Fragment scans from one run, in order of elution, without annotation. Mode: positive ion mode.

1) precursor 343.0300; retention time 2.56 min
180.8517 116
193.0736 178
194.9219 185
211.0813 365
219.1200 131
237.2357 140
255.0656 730
262.8441 170
282.0794 906
283.0700 277
284.9823 112
297.2091 137
300.8654 803
307.1193 161
310.2204 129
312.9040 241
325.1194 999
326.1669 370

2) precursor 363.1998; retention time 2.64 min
163.0581 155
173.0461 109
185.0451 386
193.1278 850
215.2325 785
226.9088 156
267.1992 180
279.3331 218
281.0614 606
285.2726 183
303.3441 279
305.1334 254
306.3085 108
319.2801 125
330.1465 103
331.2412 428
345.3308 999
354.2777 324

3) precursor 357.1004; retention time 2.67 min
123.0418 41
128.9534 335
137.0575 63
164.9198 91
186.9118 967
193.0946 999
207.0856 38
209.0779 134
215.0769 170
234.9175 93
235.0343 60
274.9105 184
275.0671 94
275.1222 67
283.1154 53
293.0763 34
314.1534 58
329.0158 558

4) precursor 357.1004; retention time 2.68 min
137.1227 40
186.9963 257
193.0432 999
193.7820 33
197.1500 49
209.1816 92
224.9992 101
265.2955 37
268.9956 47
275.0123 222
283.1596 102
297.0604 292
311.3786 51
325.3749 38
329.1895 40
339.1336 81
340.1956 129
348.7368 251

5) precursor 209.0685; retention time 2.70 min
90.8792 23
93.1104 24
103.0757 31
128.9534 999
149.0789 126
150.0847 111
162.1059 42
163.1099 50
177.0966 49
191.0895 593
192.0957 555
192.8278 28
209.0676 614

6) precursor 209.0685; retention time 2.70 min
103.0884 61
128.8463 37
133.0116 34
147.1446 36
149.0796 26
153.0369 33
167.1734 23
177.1310 43
191.0681 880
192.0545 999

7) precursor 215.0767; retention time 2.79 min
139.0452 107
141.1664 110
150.1556 39
168.9391 81
170.1434 80
172.1405 247
173.0256 37
178.9220 60
186.9448 267
197.1081 999
197.8224 113
201.0974 47

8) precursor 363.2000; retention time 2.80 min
163.1179 165
192.9057 313
195.1154 106
215.0576 213
226.7955 158
267.1616 183
275.1199 102
281.0222 562
285.2507 96
297.1984 194
303.7392 198
305.3399 85
309.1484 288
319.2420 260
327.1523 278
345.1309 999
346.1939 89
354.3031 169

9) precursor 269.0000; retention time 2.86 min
104.9921 999
128.9535 23
186.9121 121
186.9952 276
209.0595 38

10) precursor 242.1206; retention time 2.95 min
121.0524 48
129.9544 94
151.1525 159
154.1132 98
166.1734 146
167.1633 44
179.1177 123
182.1805 472
183.1727 58
184.1870 61
199.1688 55
200.0456 55
201.1530 47
206.1837 52
210.2303 118
214.1541 80
224.0680 999
225.2444 587

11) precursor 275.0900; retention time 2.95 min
113.0597 37
125.0573 999
128.9535 90
143.0680 120
159.0807 23
173.0242 288
173.0961 41
201.0911 124
215.1059 34
233.1174 84
243.1013 29
257.1176 43
265.9912 28
275.0920 181

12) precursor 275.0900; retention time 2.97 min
124.9926 999
143.0009 51
173.0581 109
201.1222 48
215.1353 25
233.1414 94
242.9844 70
247.1353 22
257.1560 124
258.0270 82

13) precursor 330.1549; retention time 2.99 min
124.0710 41
145.0864 64
155.9924 226
169.0072 61
186.0645 182
187.0970 68
207.0812 999
245.0359 59
253.1424 44
268.3013 45
271.2935 111
272.1245 73
286.2378 39
295.2192 80
298.1282 85
311.1885 67
312.1296 225
313.2416 298

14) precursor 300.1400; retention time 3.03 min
126.8872 36
148.0774 30
164.8671 37
168.1273 142
177.1089 29
183.0016 28
200.1487 106
226.0583 32
240.1018 111
241.2041 188
243.8790 26
255.2611 77
259.0377 188
266.2358 25
272.1668 98
282.2098 144
283.0699 999
300.1410 487

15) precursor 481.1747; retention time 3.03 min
151.0156 33
181.0262 340
189.0312 200
245.0939 536
301.1563 25
369.0499 111
425.1123 999
481.1748 225

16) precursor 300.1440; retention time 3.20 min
83.9489 35
122.0871 37
157.1507 51
168.1187 39
171.8202 64
176.1015 29
215.1174 29
236.7570 60
240.1888 94
241.1791 103
254.2073 53
255.1403 51
264.2878 45
268.2238 73
272.2721 40
282.1540 260
283.1377 999
285.1724 56

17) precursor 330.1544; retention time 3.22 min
142.9939 54
145.0085 33
186.0840 189
207.0570 999
213.1934 49
256.1564 62
258.0806 36
267.0193 42
269.3017 49
270.1518 164
272.2137 89
283.9813 58
285.1476 77
298.0656 271
302.3023 34
311.2093 76
312.2388 238
313.1882 184

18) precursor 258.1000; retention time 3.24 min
98.9848 172
125.9993 53
160.0310 101
169.1412 49
173.0844 63
177.0878 72
178.8913 54
186.0300 90
194.0866 89
198.0874 214
201.1622 109
216.1023 268
216.9894 166
223.1646 86
230.1409 175
238.8766 117
240.2599 546
241.0981 999

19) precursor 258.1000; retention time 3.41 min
85.0750 372
98.9963 494
114.0944 142
156.1926 410
161.1565 107
168.2056 109
190.1062 117
198.0751 247
202.0282 137
212.2206 161
215.1285 189
216.8911 327
227.8733 123
230.1294 181
234.9132 132
240.2331 999
241.0685 982
258.0970 917

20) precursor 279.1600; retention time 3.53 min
149.0232 999
180.9037 28
260.8622 44

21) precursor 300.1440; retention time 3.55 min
140.0823 28
156.1115 28
159.1422 29
165.0704 42
210.1029 38
226.2318 72
244.1176 27
255.2771 33
268.1534 47
269.2184 156
271.2754 29
281.1272 31
282.9487 999
284.1880 46

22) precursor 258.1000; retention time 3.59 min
75.0113 73
99.0414 326
109.0092 95
111.0869 52
128.9475 132
142.0222 97
153.0711 115
169.0450 66
176.1459 72
183.1329 186
184.1099 115
185.8543 60
216.2131 115
216.9634 62
226.2547 142
229.9631 319
241.1703 999
243.0756 70

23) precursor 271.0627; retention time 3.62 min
121.0210 999
146.9453 176
159.0445 239
165.0141 306
177.0619 303
183.1407 249
197.1290 772
215.1254 140
230.1522 178
235.1900 116
242.2814 128
242.9058 302

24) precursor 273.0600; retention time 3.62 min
127.0116 26
191.0994 21
193.0949 23
204.1768 30
212.2040 999
227.0565 25
231.2083 24
245.0712 46
255.1359 125
273.0596 259

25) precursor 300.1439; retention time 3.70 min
156.1062 119
164.0918 90
165.2132 118
167.8980 153
194.9929 103
201.9247 238
217.0883 102
230.0778 96
236.1672 66
239.1831 62
240.0805 147
241.2790 92
256.0064 64
258.1754 94
264.2318 325
268.1152 71
282.1267 540
283.1067 999

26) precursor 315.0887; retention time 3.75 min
187.0727 438
254.1733 49
255.1936 39
269.1867 128
283.0309 999
297.2745 44

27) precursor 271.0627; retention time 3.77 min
101.0172 190
186.0373 116
225.0660 382
235.1252 301
253.1215 999

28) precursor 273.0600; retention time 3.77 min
133.0796 78
142.0028 24
207.0541 72
212.2230 999
215.0695 27
231.0381 49
255.2692 290

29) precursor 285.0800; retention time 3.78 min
112.0758 8
135.0443 17
201.0549 208
257.0844 11
285.0789 999

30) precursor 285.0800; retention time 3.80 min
105.0181 79
154.0651 134
182.1400 125
187.0996 82
197.1173 141
211.0774 111
214.8495 68
222.1060 105
222.9583 75
225.0893 84
226.0404 77
228.0213 81
239.1390 102
243.1249 217
249.1798 109
253.1284 80
256.9743 538
267.0565 999

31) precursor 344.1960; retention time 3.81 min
102.0914 533
106.9160 306
133.0853 302
152.1217 293
154.1459 302
166.0037 293
182.9773 315
186.0581 373
236.7671 372
262.8991 612
283.2447 657
285.1927 562
297.1223 999

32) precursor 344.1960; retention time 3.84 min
102.0537 91
230.1924 53
234.2359 98
237.8610 60
256.3151 111
261.1331 52
270.2267 53
276.2361 42
283.0764 206
284.1628 113
285.0989 297
286.1501 149
295.2279 88
297.1749 45
302.9923 112
312.0987 348
326.2364 409
327.0504 999

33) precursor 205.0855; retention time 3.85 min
204.0809 774
204.1302 8
204.1433 6
204.1580 26
204.9390 5
204.9925 5
205.0279 9
205.0457 9
205.0755 999
205.1182 29
205.1543 18
205.1958 5

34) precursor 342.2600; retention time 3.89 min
84.9721 228
163.1590 27
181.0985 117
283.1965 999
300.9040 24
324.2220 31

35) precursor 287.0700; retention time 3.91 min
201.0378 999
202.1135 213

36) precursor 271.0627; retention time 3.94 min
125.0941 80
151.0945 90
155.0575 104
171.1307 219
195.1144 105
197.1482 173
209.2268 148
211.0887 126
215.1389 88
221.1973 89
225.1444 251
227.1093 77
229.1262 182
230.1916 325
235.2380 369
239.1286 94
253.2313 999
254.1146 369

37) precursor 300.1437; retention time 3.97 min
128.8872 23
139.1514 23
205.1677 24
223.2417 37
226.2489 25
240.2043 50
246.7466 24
254.2809 39
258.1612 70
264.0932 92
269.9405 21
272.3062 38
282.0165 220
283.1322 999
300.1456 644

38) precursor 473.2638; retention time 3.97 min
99.8774 153
112.8893 166
119.0847 225
123.1330 191
142.9484 193
164.9296 284
209.2082 156
305.9444 152
349.3925 178
357.1437 286
361.2595 160
371.1618 999
392.7961 190
425.3624 152
427.3493 168
437.3372 322
455.3539 617
473.2679 594

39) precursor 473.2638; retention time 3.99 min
211.1436 80
231.1447 58
353.1815 69
363.2042 60
371.1118 142
373.3817 52
377.1796 126
409.3472 69
413.0526 57
413.7607 128
415.1917 123
417.1725 53
427.2579 88
437.1424 591
441.2219 62
454.2671 150
455.2117 999
456.1200 98

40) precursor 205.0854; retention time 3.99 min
177.1263 999

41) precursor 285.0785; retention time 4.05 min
110.9793 52
123.0202 161
125.0044 67
126.9892 34
136.8839 136
154.0547 20
200.9942 777
225.1302 31
266.9418 999

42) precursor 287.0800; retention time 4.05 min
112.0757 46
135.0441 133
147.0989 95
156.0390 60
177.0673 83
201.0544 999
202.0579 310
255.0684 190
259.0809 124

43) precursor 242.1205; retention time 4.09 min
56.9389 63
112.0524 46
121.0410 30
122.9788 37
126.0174 110
135.1471 31
141.1346 41
150.1016 104
154.0080 52
165.1576 46
179.0970 66
182.2036 332
183.2048 141
186.1730 74
206.0808 44
210.1558 999
224.1068 987
225.2295 603

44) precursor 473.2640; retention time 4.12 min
325.2689 92
339.3398 99
341.2537 159
353.2784 137
353.9242 82
357.2643 234
359.2250 92
371.2305 221
375.1102 151
403.2903 109
415.1195 412
417.3017 88
429.2907 82
431.8427 100
436.6553 252
437.4091 584
454.3487 242
455.3026 999

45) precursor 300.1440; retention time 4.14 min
97.1057 41
100.0635 43
109.0677 63
131.1077 58
175.0826 48
205.1530 47
211.1437 37
224.2774 55
225.1049 67
227.1143 54
236.2372 39
239.9800 154
254.3174 136
265.1800 101
268.1491 44
282.1214 370
283.1645 999
284.2171 64

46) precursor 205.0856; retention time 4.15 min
99.0240 30
104.0702 73
108.9352 35
149.1319 36
159.1165 63
161.1304 34
166.9414 33
187.1097 61
205.0872 999

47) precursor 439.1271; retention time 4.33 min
164.9651 28
195.0027 505
283.0717 79
313.1030 999
383.0344 300

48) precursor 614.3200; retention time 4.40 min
120.9574 49
124.0544 52
127.0159 117
157.1549 52
178.0001 44
185.7807 59
197.0556 69
227.0679 999
233.8701 54
245.0944 163
327.9924 70
348.0021 48
350.3493 52
355.3811 55
401.2086 894
474.9868 48
527.2168 577
557.2762 51

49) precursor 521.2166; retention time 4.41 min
260.2835 77
264.3147 151
279.3182 255
283.3071 88
291.7892 100
346.2733 114
347.3450 397
355.3866 92
391.8857 408
401.2015 70
436.0413 70
457.3875 71
467.5151 68
485.4284 327
489.3491 244
502.4976 793
503.4600 999
504.5360 70

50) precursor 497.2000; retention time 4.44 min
127.0154 103
179.0469 77
181.0260 238
182.0292 80
195.0417 595
196.0449 301
197.0461 227
284.1123 91
313.1198 155
314.1232 282
315.1251 190
369.1828 173
370.1856 473
371.1883 483
439.1276 148
440.1314 759
441.1330 999
497.1966 883

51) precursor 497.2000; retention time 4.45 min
195.0010 31
369.1816 27
370.1725 115
371.1679 60
439.1593 230
440.1217 999
441.0739 663

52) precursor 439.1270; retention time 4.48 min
165.0027 32
194.9936 745
209.0429 22
259.1466 23
283.1050 65
313.1238 999
383.0373 415

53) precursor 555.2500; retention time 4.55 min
333.2373 29
457.2519 22
495.1406 296
496.1420 999
497.1615 781
536.2625 22
537.3174 21

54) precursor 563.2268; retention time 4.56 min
165.0315 21
181.0263 29
195.0417 277
313.1201 78
369.1826 191
383.0665 22
439.1280 670
495.1907 999

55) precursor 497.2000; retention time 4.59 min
127.0153 80
165.0311 79
181.0259 158
182.0296 63
195.0417 586
196.0450 283
197.0462 244
284.1128 69
313.1195 124
314.1232 200
315.1257 162
369.1824 157
370.1856 330
371.1881 458
439.1282 98
440.1316 537
441.1331 999
497.1967 867

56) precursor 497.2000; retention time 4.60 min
194.9696 37
369.1656 31
370.1363 92
371.1211 60
439.1050 211
440.0989 999
441.0451 945

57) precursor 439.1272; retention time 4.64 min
164.9942 37
194.9890 999
245.1658 22
259.0533 29
283.1403 54
313.1491 466
327.2131 20
383.0907 398
421.3649 26

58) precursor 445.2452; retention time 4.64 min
152.8593 120
245.7274 123
268.0964 142
284.8693 294
291.8352 141
297.9121 134
300.1469 284
303.1102 148
305.9996 136
402.0271 150
402.8285 145
409.3106 314
427.3232 428
436.1167 140
445.2440 999

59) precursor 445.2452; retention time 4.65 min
223.2713 44
237.2552 37
255.2623 42
325.3242 74
340.6891 45
343.0862 38
345.1215 48
346.8967 49
353.1959 45
357.2993 39
361.2557 69
373.3636 44
399.3051 98
403.1593 34
409.3296 189
427.2767 999
428.3417 89
429.1492 401

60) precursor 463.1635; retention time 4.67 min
189.0348 30
245.1016 33
252.9941 39
274.9300 178
351.0249 105
406.3910 40
407.0573 999
445.2374 49

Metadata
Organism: Homo sapiens
Instrument: LTQ Velos ETD
Method: LC-MS/MS lipidomics positive mode
Clinical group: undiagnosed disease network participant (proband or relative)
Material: blood plasma
Project: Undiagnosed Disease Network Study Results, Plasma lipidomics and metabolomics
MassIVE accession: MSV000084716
